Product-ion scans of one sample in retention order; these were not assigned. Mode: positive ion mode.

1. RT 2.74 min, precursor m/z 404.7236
OTHER PEAKS: 87.0700 134.0710 164.9634 318.1615 338.1717 345.6888 348.6793 373.2094 403.2192 | MAIN PEAKS: 86.0644 317.1614 317.6627 319.1587 326.1619 337.1688 391.2193 404.7250

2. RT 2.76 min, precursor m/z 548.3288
OTHER PEAKS: 86.0660 154.0602 194.0591 196.1525 212.0709 218.1319 246.1299 265.1467 266.1490 275.1633 279.1210 325.1671 337.1574 349.1680 359.2214 360.2224 377.2307 378.2357 388.2357 420.2651 434.2181 435.2330 436.2356 450.2173 462.2558 491.3059 492.3121 494.0061 546.3102 | MAIN PEAKS: 264.1430 548.3281

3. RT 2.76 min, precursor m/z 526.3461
OTHER PEAKS: 72.0479 97.0724 99.0891 125.0716 132.0771 168.1520 172.0754 190.0868 211.1257 214.1659 228.1422 229.1460 239.1212 257.1725 286.1777 287.1698 301.0082 304.1845 337.2320 385.2608 399.2760 413.2546 426.2897 427.2799 428.2752 499.3583 500.3616 | MAIN PEAKS: 86.0650 196.1511 197.1535 285.1711 303.1805 498.3483 526.3452

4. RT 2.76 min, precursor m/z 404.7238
OTHER PEAKS: 87.0694 134.0695 146.9505 202.0706 270.1373 282.1448 308.1557 309.1461 322.1600 338.1684 373.2086 402.1621 | MAIN PEAKS: 86.0656 164.9624 317.1663 319.1582 326.1608 337.1674 391.2196 404.7211

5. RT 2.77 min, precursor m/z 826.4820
OTHER PEAKS: 116.0437 128.0800 137.1087 142.0628 156.0793 168.0800 171.1284 182.0436 200.1298 229.1382 270.1938 271.1945 331.1386 360.1377 383.2833 384.2863 397.2972 398.3034 431.1786 444.1882 468.3389 469.3436 495.2661 513.2751 514.2884 558.2793 584.3116 711.4170 712.4267 808.4719 809.4759 826.4829 | MAIN PEAKS: 199.1251 359.1340 430.1736 557.2779

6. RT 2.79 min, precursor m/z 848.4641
OTHER PEAKS: 470.1654 488.1703 546.3249 548.3284 579.2606 580.2625 597.2639 623.3253 694.3262 695.3345 696.3344 764.4299 765.4399 766.4227 792.4925 793.5011 794.4837 846.4668 | MAIN PEAKS: 848.4641

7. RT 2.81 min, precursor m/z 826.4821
OTHER PEAKS: 100.0826 116.0430 128.0816 137.1081 142.0632 156.0792 168.0809 171.1283 182.0435 200.1297 250.0925 270.1925 271.1956 331.1382 360.1377 383.2838 397.2993 398.3046 431.1773 444.1880 468.3385 469.3415 485.2827 495.2610 513.2759 514.2753 558.2819 584.3127 711.4154 808.4746 809.4749 826.4822 | MAIN PEAKS: 199.1259 359.1338 430.1741 557.2785

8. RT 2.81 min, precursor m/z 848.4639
OTHER PEAKS: 156.0799 470.1698 575.2832 579.2615 580.2655 597.2789 622.3237 694.3287 695.3316 696.3409 764.4313 765.4257 792.4943 793.5028 794.4880 846.5193 | MAIN PEAKS: 848.4648

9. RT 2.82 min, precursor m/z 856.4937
OTHER PEAKS: 100.0825 116.0432 121.0384 128.0826 156.0796 182.0433 183.1295 199.1249 212.1298 229.1376 243.1552 271.1958 331.1408 359.1353 430.1772 443.1803 460.1868 461.1875 480.3386 498.3495 513.2752 557.2752 570.2802 596.3169 597.3186 723.4211 826.4782 838.4782 839.4921 856.4861 | MAIN PEAKS: 211.1259 270.1927 397.2985 398.3026 442.1744 569.2772

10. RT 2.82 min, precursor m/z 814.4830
OTHER PEAKS: 100.0834 137.1071 157.0837 182.0429 214.1472 217.1370 270.1909 329.2312 331.1363 360.1402 372.2887 389.1444 445.1940 446.1900 457.3410 485.2794 495.2585 496.2619 513.2722 514.2742 572.2958 573.2973 580.3350 598.3287 796.4725 | MAIN PEAKS: 128.0808 156.0796 182.0975 213.1427 244.1764 359.1337 371.2831 444.1885 456.3381 571.2949 814.4839

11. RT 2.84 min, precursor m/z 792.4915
OTHER PEAKS: 134.0707 383.2325 401.2324 403.2538 457.3157 500.3212 501.3297 502.3373 544.3134 545.3154 546.3265 547.3274 562.3253 563.3235 564.3406 565.3391 602.0314 622.0374 633.3608 641.3751 661.4015 677.3904 678.3930 679.4033 680.4146 729.9408 746.4445 747.4560 748.4680 | MAIN PEAKS: 790.4763 792.4903

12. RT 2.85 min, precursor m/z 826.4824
OTHER PEAKS: 100.0831 116.0440 128.0812 137.1084 156.0793 168.0817 171.1284 182.0424 200.1289 243.1535 250.0948 270.1920 331.1384 359.1354 360.1368 383.2813 397.3000 398.3027 431.1786 432.1769 450.3294 469.3434 485.2744 495.2666 513.2751 514.2756 558.2827 584.3116 711.4170 712.4119 808.4669 826.4810 | MAIN PEAKS: 199.1255 430.1732 468.3395 557.2772

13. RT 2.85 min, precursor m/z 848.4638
OTHER PEAKS: 335.2261 449.2028 470.1724 579.2612 580.2613 597.2662 694.3264 695.3297 696.3250 762.4068 763.4125 790.4818 791.4794 792.4908 846.5175 | MAIN PEAKS: 848.4645

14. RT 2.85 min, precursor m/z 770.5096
OTHER PEAKS: 126.0295 132.0767 138.0686 142.0625 180.0812 229.1382 237.1434 334.2453 390.2316 523.3340 524.3403 540.3412 563.3772 589.3945 607.4044 609.4069 618.3942 619.3859 724.4636 725.4755 753.4988 | MAIN PEAKS: 134.0715 144.0421 257.1369 259.1296 333.2437 361.2407 362.2434 363.2556 522.3298 617.3929 750.4830 751.4877 752.4928 768.4946 770.5037

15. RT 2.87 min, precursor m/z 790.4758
OTHER PEAKS: 283.1643 383.2234 401.2343 457.3142 488.2555 500.3242 501.3352 544.3126 545.3145 546.3289 547.3301 562.3206 563.3281 564.3390 609.2510 611.2332 615.3445 633.3644 641.3631 642.3849 659.3799 660.3716 677.3849 678.3969 679.4164 746.4513 747.4588 748.4701 749.4476 772.4672 | MAIN PEAKS: 790.4757

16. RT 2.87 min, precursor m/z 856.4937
OTHER PEAKS: 100.0812 116.0436 121.0377 128.0809 156.0791 182.0438 183.1301 199.1239 212.1299 229.1388 243.1547 271.1983 331.1360 359.1333 399.3075 430.1707 443.1784 460.1814 461.1889 513.2729 557.2772 570.2806 596.3145 723.4227 779.3995 790.4788 826.4768 838.4831 839.4868 856.4908 | MAIN PEAKS: 211.1270 270.1928 397.2990 398.3015 442.1725 569.2759

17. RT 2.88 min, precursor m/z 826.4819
OTHER PEAKS: 100.0823 116.0430 128.0811 137.1093 156.0793 168.0826 171.1288 182.0438 200.1284 270.1929 271.1973 331.1384 360.1390 383.2822 397.2974 398.3004 431.1783 450.3284 468.3361 469.3484 495.2627 513.2778 514.2800 558.2832 559.2806 566.3027 584.3118 711.4170 712.4185 808.4703 809.4618 826.4862 | MAIN PEAKS: 199.1258 359.1341 430.1728 557.2780

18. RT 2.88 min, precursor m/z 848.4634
OTHER PEAKS: 207.0859 222.1339 225.0942 335.2245 470.1632 515.3116 579.2587 580.2543 598.2752 609.2409 694.3277 695.3311 696.3351 762.4072 763.4106 790.4789 791.4777 846.5110 | MAIN PEAKS: 848.4634

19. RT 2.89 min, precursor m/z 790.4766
OTHER PEAKS: 134.0691 156.0402 283.1611 302.1624 383.2187 401.2389 403.2541 409.2094 457.3163 488.2483 500.3214 501.3194 515.3166 544.3116 545.3187 546.3251 562.3254 563.3257 564.3430 609.2361 611.2388 615.3489 633.3558 634.3659 641.3750 642.3699 659.3817 661.3943 677.3925 678.3916 679.4023 729.9344 746.4468 747.4504 748.4525 | MAIN PEAKS: 790.4757

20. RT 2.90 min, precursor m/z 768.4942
OTHER PEAKS: 126.0294 132.0791 138.0681 180.0802 206.0983 211.1280 230.1418 257.1360 258.1367 277.1383 334.2458 363.2527 398.2341 523.3350 540.3403 563.3842 589.3934 607.4036 617.3896 618.3871 724.4680 725.4738 752.4902 | MAIN PEAKS: 134.0724 144.0406 229.1387 237.1452 259.1301 333.2436 361.2417 362.2425 522.3267 619.3876 750.4825 751.4846 768.4920

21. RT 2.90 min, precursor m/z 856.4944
OTHER PEAKS: 100.0824 116.0429 121.0380 137.1071 156.0779 182.0436 183.1295 199.1251 212.1274 229.1387 243.1546 271.1969 331.1345 359.1332 399.3043 430.1729 443.1853 460.1827 461.1877 498.3507 513.2758 570.2851 596.3123 597.3191 723.4198 820.4752 826.4771 838.4824 839.4823 856.4867 | MAIN PEAKS: 211.1269 270.1951 397.2990 398.3029 442.1746 569.2769

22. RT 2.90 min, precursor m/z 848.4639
OTHER PEAKS: 207.0849 222.1318 335.2227 336.2268 409.2173 579.2593 609.2319 611.2307 695.3320 696.3319 697.3292 762.4072 764.4349 790.4741 791.4739 846.4931 | MAIN PEAKS: 694.3260 848.4651

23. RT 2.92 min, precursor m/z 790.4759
OTHER PEAKS: 140.0453 263.0662 301.1765 355.2293 363.2055 383.2347 401.2376 402.2373 410.2424 457.3131 488.2458 500.3244 501.3239 544.3123 545.3190 546.3204 562.3199 563.3259 564.3368 603.3077 609.2386 611.2352 612.2437 615.3447 629.2397 629.3890 633.3700 634.3579 659.3791 661.3745 677.3889 678.3869 729.9378 746.4467 747.4510 | MAIN PEAKS: 790.4761

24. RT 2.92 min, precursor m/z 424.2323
OTHER PEAKS: 88.0445 91.0233 93.0389 95.0543 105.0416 114.1010 119.0591 120.0751 121.0761 123.0175 137.0716 143.0625 144.9406 145.0788 146.9389 147.0561 157.0770 159.0951 163.0893 165.0698 207.0835 225.0940 320.2470 334.2652 359.2274 371.2451 372.2400 388.2537 392.2035 394.2019 406.2218 424.2299 | MAIN PEAKS: 356.2259 357.2303 358.2243 370.2430

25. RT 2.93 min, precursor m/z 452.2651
OTHER PEAKS: 70.0309 71.0143 88.0447 97.0336 103.0663 133.0759 348.2844 374.2576 380.3066 381.3126 385.2483 386.2521 396.1873 398.2836 399.2809 400.2756 411.2428 412.2346 413.2356 414.1991 419.2863 450.2906 452.2646 | MAIN PEAKS: 102.0627 120.0754 384.2547 416.2867 417.2902 418.2824

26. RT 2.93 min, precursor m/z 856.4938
OTHER PEAKS: 100.0823 116.0440 128.0804 156.0785 183.1280 184.1323 199.1254 230.1445 243.1541 271.1989 359.1320 360.1320 387.1294 399.3018 430.1746 432.2698 443.1767 460.1910 461.1889 495.2628 498.3465 513.2714 570.2828 596.3066 826.4786 827.4773 838.4807 839.4841 856.4950 | MAIN PEAKS: 121.0379 211.1283 270.1922 397.2979 398.3028 442.1732 569.2792

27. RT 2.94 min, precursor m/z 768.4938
OTHER PEAKS: 126.0292 132.0787 138.0676 142.0625 178.1021 180.0818 203.1209 257.1361 262.1656 334.2471 410.2350 478.3417 492.3369 523.3283 540.3446 563.3763 589.3968 607.4056 618.4002 724.4678 725.4778 752.4957 | MAIN PEAKS: 134.0726 144.0413 229.1377 237.1453 259.1299 333.2448 361.2409 362.2466 522.3324 617.3896 619.3905 750.4840 751.4820 768.4966

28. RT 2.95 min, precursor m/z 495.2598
OTHER PEAKS: 86.0655 98.0381 128.0122 129.0225 166.0760 169.0580 195.0761 200.1458 211.1151 212.1204 213.0704 214.0660 223.0742 227.0693 241.0861 266.0836 269.0997 270.0953 280.1349 281.1380 286.1094 326.1447 336.1646 337.1654 354.1754 382.1720 383.1750 469.2662 495.2595 | MAIN PEAKS: 97.0352 127.0066 155.0046 212.0673 268.0976 467.2641 468.2669

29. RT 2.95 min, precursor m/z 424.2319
OTHER PEAKS: 88.0457 95.0557 102.0624 105.0409 114.0999 119.0574 120.0749 121.0769 130.0563 133.0763 137.0712 142.0614 145.0777 147.0560 165.0692 207.0853 225.0970 320.2475 321.2493 334.2639 357.2292 359.2263 371.2455 372.2432 373.2389 388.2541 390.2517 392.2045 393.2053 394.2002 406.2213 408.2218 424.2340 | MAIN PEAKS: 356.2266 358.2236 370.2419

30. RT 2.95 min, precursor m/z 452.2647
OTHER PEAKS: 70.0319 88.0460 103.0644 119.0573 149.0697 336.2744 374.2567 375.2684 380.3093 381.3165 385.2543 386.2600 387.2460 396.1948 398.2715 411.2369 412.2299 413.2346 419.2877 452.2681 | MAIN PEAKS: 102.0627 120.0754 384.2574 416.2872 417.2921 418.2841

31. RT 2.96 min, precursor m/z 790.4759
OTHER PEAKS: 263.0637 283.1670 302.1656 303.0163 363.2155 383.2306 401.2341 402.2303 411.2460 488.2590 500.3222 501.3252 502.3474 508.2688 517.2416 518.2435 544.3124 545.3182 546.3271 562.3273 563.3249 611.2427 621.3214 641.3713 659.3715 660.3851 677.3893 678.3939 679.3906 746.4398 747.4517 748.4465 | MAIN PEAKS: 790.4766

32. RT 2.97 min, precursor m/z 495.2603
OTHER PEAKS: 86.0650 98.0378 123.0656 128.0131 129.0225 166.0754 169.0581 171.0376 195.0761 200.1458 211.1151 213.0704 214.0639 223.0734 227.0683 241.0848 269.1013 270.0962 280.1353 281.1378 286.1100 326.1426 336.1646 337.1683 354.1751 382.1713 383.1737 468.2660 469.2668 495.2588 | MAIN PEAKS: 97.0353 127.0069 155.0049 212.0676 268.0977 467.2643

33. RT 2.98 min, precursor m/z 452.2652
OTHER PEAKS: 70.0316 88.0431 93.0399 95.0186 107.0589 119.0572 348.2843 372.2625 374.2545 375.2684 385.2637 386.2571 394.1864 396.1915 398.2743 399.2807 400.2810 411.2414 412.2295 413.2409 417.2879 452.2711 | MAIN PEAKS: 102.0628 120.0750 384.2599 416.2850 418.2840

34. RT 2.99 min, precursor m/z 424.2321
OTHER PEAKS: 81.0374 88.0444 93.0396 95.0563 102.0624 105.0404 114.1007 117.0411 119.0579 120.0752 121.0390 121.0759 137.0700 143.0610 145.0764 147.0554 163.0906 165.0682 207.0841 225.0967 320.2483 321.2491 334.2648 359.2324 371.2476 372.2422 388.2535 392.2032 394.2028 406.2250 408.2177 424.2314 | MAIN PEAKS: 356.2269 357.2306 358.2250 370.2423

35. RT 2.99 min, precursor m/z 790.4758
OTHER PEAKS: 125.0376 263.0641 401.2329 500.3177 517.2426 518.2454 519.2440 539.2318 544.3091 545.3202 546.3240 609.2381 611.2499 641.3597 643.3807 677.3896 679.4039 746.4501 | MAIN PEAKS: 790.4768

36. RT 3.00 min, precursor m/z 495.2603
OTHER PEAKS: 86.0649 128.0135 129.0221 154.0208 166.0760 169.0583 171.0381 195.0766 200.1462 211.1151 212.1183 213.0704 214.0646 223.0729 240.0643 241.0853 269.1011 270.0954 280.1351 281.1393 286.1093 326.1429 336.1646 337.1672 354.1764 382.1718 383.1741 468.2670 469.2646 495.2599 | MAIN PEAKS: 97.0351 127.0066 155.0046 212.0677 268.0977 467.2639

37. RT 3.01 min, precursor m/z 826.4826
OTHER PEAKS: 100.0833 116.0437 123.0909 128.0812 157.0822 182.0435 182.0972 214.1445 243.1556 257.1790 331.1386 360.1384 385.2899 445.1924 446.1928 468.3373 469.3414 481.2486 499.2599 500.2635 572.2958 573.2975 584.3147 585.3170 711.4171 808.4740 809.4753 826.4819 | MAIN PEAKS: 156.0793 213.1425 256.1758 359.1340 383.2827 384.2861 444.1899 571.2924

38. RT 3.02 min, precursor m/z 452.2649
OTHER PEAKS: 71.0155 81.0391 88.0459 93.0392 109.0731 141.0544 223.0659 258.1351 348.2819 370.2645 371.2657 375.2637 380.3091 385.2593 386.2524 392.2510 393.2539 398.2752 400.2702 411.2413 412.2307 413.2300 417.2864 | MAIN PEAKS: 102.0622 120.0754 384.2590 416.2869 418.2830

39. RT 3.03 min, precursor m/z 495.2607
OTHER PEAKS: 86.0655 98.0388 113.0322 123.0655 128.0131 129.0226 166.0758 169.0580 195.0761 200.1459 211.1152 213.0706 214.0655 223.0722 240.0657 241.0848 269.1012 270.0957 280.1348 281.1378 286.1102 326.1434 336.1637 337.1676 354.1764 382.1714 383.1737 468.2670 469.2653 495.2599 | MAIN PEAKS: 97.0353 127.0068 155.0047 212.0677 268.0976 467.2643

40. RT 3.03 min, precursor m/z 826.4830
OTHER PEAKS: 100.0827 116.0431 123.0904 157.0832 182.0418 182.0976 214.1451 243.1547 257.1796 331.1391 341.2350 355.1573 360.1373 385.2897 445.1928 446.1893 468.3392 481.2480 499.2604 566.3062 572.2964 573.2941 584.3136 711.4127 808.4694 809.4730 826.4826 | MAIN PEAKS: 128.0812 156.0795 213.1424 256.1763 359.1337 383.2827 384.2862 444.1899 571.2939

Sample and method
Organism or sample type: Moorena bouillonii
Acquired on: impact HD
This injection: material: cyanobacterial biomass; latitude and longitude as deposited: 14.28 S, 170.72 W; shrimp association: shrimp; setting: American Samoa; extract: dichloromethane-methanol (2:1)
Study: Moorena bouillonii extracts
